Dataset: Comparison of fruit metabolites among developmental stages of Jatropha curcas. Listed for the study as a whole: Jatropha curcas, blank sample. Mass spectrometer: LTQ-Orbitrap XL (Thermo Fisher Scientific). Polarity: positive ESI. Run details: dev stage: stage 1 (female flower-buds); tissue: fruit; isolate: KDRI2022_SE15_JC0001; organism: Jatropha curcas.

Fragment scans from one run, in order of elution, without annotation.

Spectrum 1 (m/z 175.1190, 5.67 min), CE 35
strong (>30%): 158.126 157.073 130.136 116.065 60.063
medium (5-30%): 159.187 112.149 70.075
weak (<5%): 114.146

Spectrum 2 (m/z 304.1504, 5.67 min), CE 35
strong (>30%): 286.120
medium (5-30%): 287.264

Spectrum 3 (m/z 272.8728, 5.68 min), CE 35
strong (>30%): 175.030

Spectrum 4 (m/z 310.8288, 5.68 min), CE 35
strong (>30%): 292.861 212.897
medium (5-30%): 282.058 175.040
weak (<5%): 238.904

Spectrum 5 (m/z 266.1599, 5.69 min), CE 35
strong (>30%): 104.094
medium (5-30%): 189.061 171.118 153.106 141.140 129.059 127.094 100.964 99.036 97.084 87.040 85.060 81.005
weak (<5%): 125.126 117.056

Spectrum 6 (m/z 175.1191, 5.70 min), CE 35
strong (>30%): 158.166 157.070 130.116 116.019
medium (5-30%): 159.113 112.102

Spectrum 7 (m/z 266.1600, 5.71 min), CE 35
strong (>30%): 104.107
medium (5-30%): 247.240 171.038 153.108 141.129 126.971 122.139 117.050 111.120 109.080 105.145 99.041 96.969 86.941 85.027 81.113
weak (<5%): 188.878 129.053

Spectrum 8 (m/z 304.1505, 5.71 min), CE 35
strong (>30%): 286.083
medium (5-30%): 287.122

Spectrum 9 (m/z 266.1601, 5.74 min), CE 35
strong (>30%): 171.064 144.112 141.045 127.125 122.114 105.136 101.037 99.011 97.012 87.105 85.016
medium (5-30%): 188.996 153.125 129.018 125.165 117.084 109.057 81.092

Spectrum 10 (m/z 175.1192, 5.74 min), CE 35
strong (>30%): 158.098 157.037 130.046 116.067 60.042
medium (5-30%): 165.126 159.183
weak (<5%): 88.053

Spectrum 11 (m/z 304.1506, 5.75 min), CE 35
strong (>30%): 286.154

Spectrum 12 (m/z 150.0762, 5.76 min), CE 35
strong (>30%): 132.042 104.017
medium (5-30%): 114.031 87.108 86.030
weak (<5%): 133.072 105.130

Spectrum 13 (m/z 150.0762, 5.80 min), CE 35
strong (>30%): 132.041 104.111
medium (5-30%): 114.126 87.053 86.076

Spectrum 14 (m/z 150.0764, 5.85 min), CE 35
strong (>30%): 132.094 104.038
medium (5-30%): 133.053 114.111 86.059
weak (<5%): 87.082

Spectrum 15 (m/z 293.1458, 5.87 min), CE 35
strong (>30%): 147.185

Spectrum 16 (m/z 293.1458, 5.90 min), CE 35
strong (>30%): 130.103
medium (5-30%): 275.144 221.070
weak (<5%): 274.178

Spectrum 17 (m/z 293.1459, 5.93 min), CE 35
strong (>30%): 147.150

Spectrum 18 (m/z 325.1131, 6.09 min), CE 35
strong (>30%): 288.846 270.942 162.918 145.019
medium (5-30%): 307.030 127.040
weak (<5%): 287.833 265.025 259.005 252.974 109.106

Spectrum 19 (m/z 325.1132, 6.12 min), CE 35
strong (>30%): 288.992 288.350 271.016 162.904
medium (5-30%): 306.937 258.810 253.041 144.985 126.987
weak (<5%): 247.042 222.929 216.779 97.031

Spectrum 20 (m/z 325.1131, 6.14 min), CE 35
strong (>30%): 288.870
medium (5-30%): 306.964 288.075 270.971 258.842 252.968 162.920 145.015 127.111

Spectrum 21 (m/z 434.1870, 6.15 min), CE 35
strong (>30%): 416.772
medium (5-30%): 415.933 255.183 254.533

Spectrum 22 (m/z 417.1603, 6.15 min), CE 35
strong (>30%): 254.867
medium (5-30%): 325.002 162.942

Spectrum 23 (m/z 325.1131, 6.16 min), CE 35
strong (>30%): 288.858 270.916
medium (5-30%): 307.088 288.150 258.851 253.108 162.971 145.064 127.129

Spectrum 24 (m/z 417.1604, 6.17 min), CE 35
strong (>30%): 254.974
medium (5-30%): 324.815 163.036

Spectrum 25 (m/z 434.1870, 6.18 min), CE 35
strong (>30%): 416.734
medium (5-30%): 415.723 254.898

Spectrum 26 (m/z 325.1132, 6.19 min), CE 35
strong (>30%): 288.958
medium (5-30%): 306.905 288.130 271.125 258.780 253.078 163.099 144.998 127.047

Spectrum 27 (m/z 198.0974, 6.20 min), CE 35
strong (>30%): 180.033
medium (5-30%): 162.918

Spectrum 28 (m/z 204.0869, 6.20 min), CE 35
strong (>30%): 158.056 114.073
medium (5-30%): 159.088
weak (<5%): 102.079 70.079

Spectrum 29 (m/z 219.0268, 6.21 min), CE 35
strong (>30%): 130.046
medium (5-30%): 201.176 174.217 90.080
weak (<5%): 183.075 149.132

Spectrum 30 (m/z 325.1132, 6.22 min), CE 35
strong (>30%): 288.952
medium (5-30%): 306.860 287.997 271.001 258.833 252.997 162.979 144.905 127.154
weak (<5%): 247.050

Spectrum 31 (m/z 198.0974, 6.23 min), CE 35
strong (>30%): 179.989
medium (5-30%): 162.892

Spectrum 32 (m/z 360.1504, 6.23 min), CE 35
strong (>30%): 324.863
medium (5-30%): 342.934 342.046 163.047
weak (<5%): 288.988 180.107

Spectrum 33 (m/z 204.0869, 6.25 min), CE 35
strong (>30%): 158.068 114.050
medium (5-30%): 159.104
weak (<5%): 102.107 70.088

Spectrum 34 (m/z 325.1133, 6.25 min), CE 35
strong (>30%): 288.847
medium (5-30%): 307.015 288.064 271.029 258.817 253.150 163.013 144.991 127.026

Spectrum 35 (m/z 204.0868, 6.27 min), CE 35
strong (>30%): 158.049 114.040
medium (5-30%): 159.076
weak (<5%): 102.063

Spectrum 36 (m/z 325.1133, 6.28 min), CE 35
strong (>30%): 288.918 288.266 270.936
medium (5-30%): 306.970 258.975 253.032 162.931 145.020 127.061
weak (<5%): 258.083

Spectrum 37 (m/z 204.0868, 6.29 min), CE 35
strong (>30%): 159.070 115.068
medium (5-30%): 158.090 114.096

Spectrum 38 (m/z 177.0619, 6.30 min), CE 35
strong (>30%): 133.980 61.054
medium (5-30%): 158.091 130.085

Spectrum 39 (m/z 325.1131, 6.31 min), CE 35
strong (>30%): 288.854
medium (5-30%): 307.016 288.040 270.995 258.787 253.166 163.006 144.945 127.078

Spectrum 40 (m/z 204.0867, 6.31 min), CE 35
strong (>30%): 159.116 115.039
medium (5-30%): 158.100 114.078

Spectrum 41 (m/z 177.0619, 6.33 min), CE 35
strong (>30%): 133.961 61.051
medium (5-30%): 158.100 130.074

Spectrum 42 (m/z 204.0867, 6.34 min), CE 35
strong (>30%): 159.108 115.111
medium (5-30%): 158.132 114.012
weak (<5%): 187.074

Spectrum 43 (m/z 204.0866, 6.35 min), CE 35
strong (>30%): 158.051 114.051
medium (5-30%): 159.152

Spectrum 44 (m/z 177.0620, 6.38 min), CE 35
strong (>30%): 133.983 61.061
medium (5-30%): 158.092 130.081

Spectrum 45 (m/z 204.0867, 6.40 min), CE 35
strong (>30%): 158.035 114.036
medium (5-30%): 186.075 159.108
weak (<5%): 102.054 70.053

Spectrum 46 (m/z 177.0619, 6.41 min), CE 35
strong (>30%): 133.998
medium (5-30%): 158.095 130.083 61.067
weak (<5%): 159.070 140.033

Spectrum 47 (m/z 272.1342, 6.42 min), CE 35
strong (>30%): 255.007

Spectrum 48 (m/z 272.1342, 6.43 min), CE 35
strong (>30%): 254.887

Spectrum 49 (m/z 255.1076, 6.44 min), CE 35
strong (>30%): 162.903 93.072
medium (5-30%): 237.183 219.050 144.964
weak (<5%): 171.014

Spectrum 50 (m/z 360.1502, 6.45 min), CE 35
strong (>30%): 342.934 324.791
medium (5-30%): 342.239 324.049 307.020 288.955 198.121 180.082
weak (<5%): 276.885

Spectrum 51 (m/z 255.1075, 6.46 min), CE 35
strong (>30%): 162.948
medium (5-30%): 237.046 219.012 171.121 144.904

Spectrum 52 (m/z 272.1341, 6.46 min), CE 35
strong (>30%): 254.900

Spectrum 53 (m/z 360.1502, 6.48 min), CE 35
strong (>30%): 342.715 324.760
medium (5-30%): 341.692 323.651 306.893 288.973 198.081 180.067
weak (<5%): 276.784 162.885

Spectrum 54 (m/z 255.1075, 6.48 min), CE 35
strong (>30%): 162.934 93.041
medium (5-30%): 237.052 219.137 171.157 144.995

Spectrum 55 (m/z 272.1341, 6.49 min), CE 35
strong (>30%): 254.868

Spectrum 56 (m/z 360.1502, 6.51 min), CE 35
strong (>30%): 342.824 324.958 324.278
medium (5-30%): 342.130 306.876 288.880 276.729 198.119 180.047
weak (<5%): 323.310 162.994

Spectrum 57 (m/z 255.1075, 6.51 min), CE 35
strong (>30%): 162.924 93.039
medium (5-30%): 237.161 144.924
weak (<5%): 171.073

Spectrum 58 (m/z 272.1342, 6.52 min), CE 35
strong (>30%): 254.917
weak (<5%): 253.311

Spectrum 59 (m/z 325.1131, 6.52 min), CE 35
strong (>30%): 288.895 270.956 162.922 144.919 127.038
medium (5-30%): 306.987 288.139 258.838 252.967 247.187 97.126

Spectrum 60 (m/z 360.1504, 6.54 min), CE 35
strong (>30%): 342.870 324.765
medium (5-30%): 342.087 324.064 306.781 288.964 198.149 180.045
weak (<5%): 276.883 258.802
